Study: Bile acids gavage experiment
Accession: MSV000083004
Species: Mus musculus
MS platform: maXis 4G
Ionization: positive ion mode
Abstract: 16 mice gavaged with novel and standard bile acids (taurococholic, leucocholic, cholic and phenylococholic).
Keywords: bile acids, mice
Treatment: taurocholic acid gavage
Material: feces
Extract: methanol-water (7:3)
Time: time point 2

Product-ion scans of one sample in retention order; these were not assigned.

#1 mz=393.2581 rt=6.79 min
109.1049 126
116.9859 56
131.0022 65
138.0670 58
142.0809 54
145.1066 100
151.1135 54
167.0898 57
193.0763 59
205.1237 53
208.0913 52
221.1347 70
227.1741 60
254.2008 59
273.1320 60
276.9910 57
278.0879 54
279.1176 57
335.1799 104
353.2072 92
391.2520 64
393.2594 999

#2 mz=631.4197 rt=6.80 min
128.0765 61
138.0695 51
164.0699 52
165.0955 63
167.0694 72
195.1034 56
253.1770 49
263.0333 58
315.1985 51
317.1706 148
317.2372 55
335.1884 999
336.2026 98
337.1863 57
337.2354 82
341.2018 68
353.1548 51
353.1978 962
354.1974 214
440.2892 56
458.8675 54
462.2609 53

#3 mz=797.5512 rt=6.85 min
89.0711 85
138.1075 66
142.9484 64
147.0617 54
177.0962 68
189.1096 62
227.1514 53
283.2563 54
306.2773 56
393.2589 999
394.2611 419
395.2228 89
395.2692 55
396.2133 80
400.0892 54
404.1691 59
425.2140 84
427.2845 215
523.2709 70
524.2490 75
529.0990 57
612.1487 60

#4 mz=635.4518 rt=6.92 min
333.1742 25
337.2027 646
338.2086 181
339.2021 70
343.2175 23
355.2133 999
356.2172 151
357.2162 44
378.2259 38
520.2695 35
635.4572 23

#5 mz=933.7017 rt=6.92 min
333.1820 27
337.2029 360
338.2064 100
339.1922 88
340.1956 24
341.2044 29
343.2205 36
351.1831 89
352.1883 45
355.2142 652
356.2177 165
357.2191 34
536.2337 45
537.2430 25
615.4341 40
631.4166 38
632.4264 26
633.4348 32
635.3534 27
635.4537 999
636.4566 396
637.4675 63

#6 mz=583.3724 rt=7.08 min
107.0862 81
123.0897 51
128.0594 83
129.0587 67
135.0061 57
146.0612 650
147.0664 200
170.0635 50
174.0550 276
175.1521 63
192.0410 62
192.0667 999
193.0692 128
195.1444 51
203.1784 55
243.2088 55
275.1919 61
335.1848 55
355.1512 50
355.2472 52
357.2759 123
455.1572 53

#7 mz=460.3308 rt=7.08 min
94.0814 96
107.0875 109
120.0899 99
131.0947 120
133.1016 106
135.1285 110
149.0976 96
151.0762 257
157.0326 127
165.0995 122
171.1171 138
175.1520 226
176.0882 119
181.0979 136
268.2080 119
305.2471 109
318.2399 104
391.2374 99
397.2700 138
413.1923 110
433.2617 112
460.3284 999

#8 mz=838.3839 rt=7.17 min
119.0939 32
147.1025 32
149.0989 36
176.9935 37
263.1522 67
318.2192 39
323.1247 34
326.2574 33
371.2978 31
389.3161 45
395.2729 52
429.2309 57
429.2987 999
430.3022 381
431.3131 128
432.3052 60
434.2380 39
447.3103 206
448.3148 75
466.2943 42
567.7390 41
838.3842 232

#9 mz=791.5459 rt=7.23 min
127.1146 57
147.1053 83
173.0222 54
191.1787 62
317.2010 104
319.2220 230
341.2837 54
359.2899 98
395.2742 84
399.2851 92
412.2486 65
415.2512 253
416.2632 46
417.2558 52
421.2625 51
433.2613 312
434.2648 133
451.2697 999
452.2721 306
497.3393 56
755.5344 44
791.5483 517

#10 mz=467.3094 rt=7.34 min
110.1084 12
116.9856 18
120.0863 13
151.0134 11
151.0746 40
159.1160 12
177.0325 12
193.1662 13
194.1270 30
217.0454 11
219.0337 11
263.1445 12
279.1510 13
294.3176 19
313.2179 13
315.2198 13
317.2436 442
318.2505 62
319.2484 12
335.1942 14
339.2231 12
467.3092 999

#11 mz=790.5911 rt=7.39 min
346.2674 77
347.2748 35
465.3075 108
466.3064 108
467.3106 999
468.3149 314
469.2412 21
469.3132 84

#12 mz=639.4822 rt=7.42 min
321.2107 63
339.2181 624
340.2253 119
341.2076 59
357.2298 999
358.2314 208
359.2379 37
375.2401 572
376.2464 61
639.4852 127
